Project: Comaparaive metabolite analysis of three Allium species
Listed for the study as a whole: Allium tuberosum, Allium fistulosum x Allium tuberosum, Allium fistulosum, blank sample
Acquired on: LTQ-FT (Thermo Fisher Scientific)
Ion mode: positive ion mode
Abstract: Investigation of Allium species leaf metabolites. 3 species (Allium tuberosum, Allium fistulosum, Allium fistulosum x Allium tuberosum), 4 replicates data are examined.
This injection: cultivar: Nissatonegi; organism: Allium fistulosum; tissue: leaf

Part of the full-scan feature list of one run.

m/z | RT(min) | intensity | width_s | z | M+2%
249.206 | 36.92 | 2.2e5 | 17 | 1 | -
332.316 | 36.92 | 1.5e5 | 9 | - | -
344.316 | 36.95 | 1.3e5 | 9 | 1 | -
1015.550 | 37.19 | 7.6e5 | 13 | 1 | 16
576.264 | 37.19 | 5.6e5 | 15 | 2 | -
723.432 | 37.19 | 4.2e5 | 13 | 1 | 8
869.491 | 37.19 | 3.3e5 | 13 | 1 | 14
1042.510 | 37.19 | 2.7e5 | 11 | 2 | -
1015.523 | 37.19 | 1.4e5 | 11 | 1 | -
1115.473 | 37.19 | 1.4e5 | 15 | 1 | 23
316.093 | 37.19 | 1.3e5 | 30 | - | -
601.235 | 37.19 | 1.2e5 | 11 | 1 | -
397.310 | 37.19 | 1.2e5 | 11 | 1 | -
379.038 | 37.19 | 1.0e5 | 224 | - | -
376.038 | 37.22 | 5.9e5 | 798 | 1 | -
235.181 | 37.22 | 4.8e5 | 11 | 1 | -
1032.576 | 37.22 | 2.2e5 | 15 | 1 | 18
609.291 | 37.22 | 1.2e5 | 22 | - | -
235.181 | 37.40 | 3.3e5 | 8 | 1 | -
235.180 | 37.52 | 4.1e5 | 34 | 1 | -
235.180 | 38.09 | 4.1e5 | 17 | - | -
235.180 | 38.19 | 4.0e5 | 11 | - | -
463.131 | 38.28 | 1.7e5 | 107 | - | -
885.485 | 38.41 | 1.0e5 | 12 | 1 | -
315.094 | 38.45 | 5.7e5 | 12 | - | -
896.451 | 38.52 | 1.7e5 | 10 | 2 | -
397.310 | 38.52 | 1.1e5 | 15 | - | -
869.491 | 38.55 | 6.2e5 | 15 | 1 | 17
235.181 | 38.55 | 4.8e5 | 22 | 1 | -
723.432 | 38.55 | 3.1e5 | 15 | 1 | 12
503.235 | 38.55 | 2.4e5 | 15 | 2 | -
523.748 | 38.55 | 1.6e5 | 15 | 2 | -
969.415 | 38.55 | 9.5e4 | 15 | 1 | -
390.111 | 38.62 | 9.2e4 | 58 | - | -
609.291 | 38.66 | 1.2e5 | 61 | - | -
599.410 | 38.74 | 4.4e5 | 15 | 1 | 6
235.181 | 38.74 | 4.0e5 | 18 | - | -
346.332 | 38.77 | 1.7e5 | 10 | 1 | -
235.181 | 38.94 | 3.6e5 | 7 | - | -
235.180 | 39.13 | 4.5e5 | 17 | - | -
